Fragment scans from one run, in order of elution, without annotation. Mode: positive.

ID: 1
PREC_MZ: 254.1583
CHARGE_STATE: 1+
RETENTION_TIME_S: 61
mz | Rel. Int.
--- | ---
87.0435 | 100
236.1284 | 89
180.1367 | 79
163.0379 | 62
230.9547 | 57
230.9293 | 56
230.9912 | 56
236.0904 | 55
191.0904 | 52
194.1176 | 49
189.9186 | 46
84.9597 | 46
84.0802 | 44
208.1319 | 43
236.1642 | 41
137.1332 | 35

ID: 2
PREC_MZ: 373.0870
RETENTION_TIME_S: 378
mz | Rel. Int.
--- | ---
373.0883 | 100
149.0952 | 55
135.0796 | 50
95.0851 | 47
81.0695 | 46
93.0694 | 44
95.0484 | 42
109.1003 | 41
107.0850 | 39
133.1004 | 38
109.0642 | 35
145.1004 | 33
123.0796 | 32
125.0952 | 32
121.1004 | 30
111.0437 | 29
105.0694 | 29
119.0849 | 29
210.1476 | 28
167.1057 | 27
131.0849 | 26
319.2248 | 25
121.0641 | 24
171.1158 | 24
85.0644 | 23
137.0952 | 23
159.1157 | 23
175.1110 | 23

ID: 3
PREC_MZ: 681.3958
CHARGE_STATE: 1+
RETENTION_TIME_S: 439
mz | Rel. Int.
--- | ---
681.4031 | 100
155.1058 | 54
163.1110 | 49
107.0850 | 46
121.1004 | 45
109.1005 | 44
119.0848 | 41
167.1056 | 39
137.0952 | 38
133.1002 | 34
161.0952 | 33
663.3842 | 33
149.0953 | 33
97.0642 | 32
109.0642 | 31
95.0484 | 30
145.1005 | 29
81.0696 | 29
151.0744 | 28
207.1371 | 27
123.0795 | 27
93.0695 | 26
135.0797 | 25
189.1263 | 25
95.0850 | 24
105.0694 | 24
181.1212 | 23
113.0956 | 22

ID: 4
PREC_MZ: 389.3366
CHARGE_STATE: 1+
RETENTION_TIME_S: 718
mz | Rel. Int.
--- | ---
389.3368 | 100
107.0849 | 4
179.1421 | 4
81.0696 | 4
263.1418 | 4
83.0851 | 3
225.1260 | 3
95.0848 | 3
109.1006 | 3
123.1159 | 3
247.1474 | 2
237.1259 | 2
265.1577 | 2
105.0692 | 2
239.1422 | 2
263.0871 | 2
245.1306 | 2
93.0694 | 2
137.1314 | 2
163.1477 | 2
249.1267 | 2
149.0224 | 2
97.1007 | 1
171.1820 | 1
203.0846 | 1
185.8009 | 1
171.0799 | 1
105.9443 | 1

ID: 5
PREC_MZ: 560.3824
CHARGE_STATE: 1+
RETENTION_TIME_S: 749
mz | Rel. Int.
--- | ---
517.3408 | 100
265.0608 | 74
391.2007 | 50
85.1007 | 12

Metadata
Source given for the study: environmental samples
Instrument: Q Exactive
Preparation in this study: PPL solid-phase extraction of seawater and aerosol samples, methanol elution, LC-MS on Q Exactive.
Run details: extract: PPL solid-phase extraction, methanol elution; time: bloom 3
Study: IIN - MART2018 Sea Spray Aerosol
MassIVE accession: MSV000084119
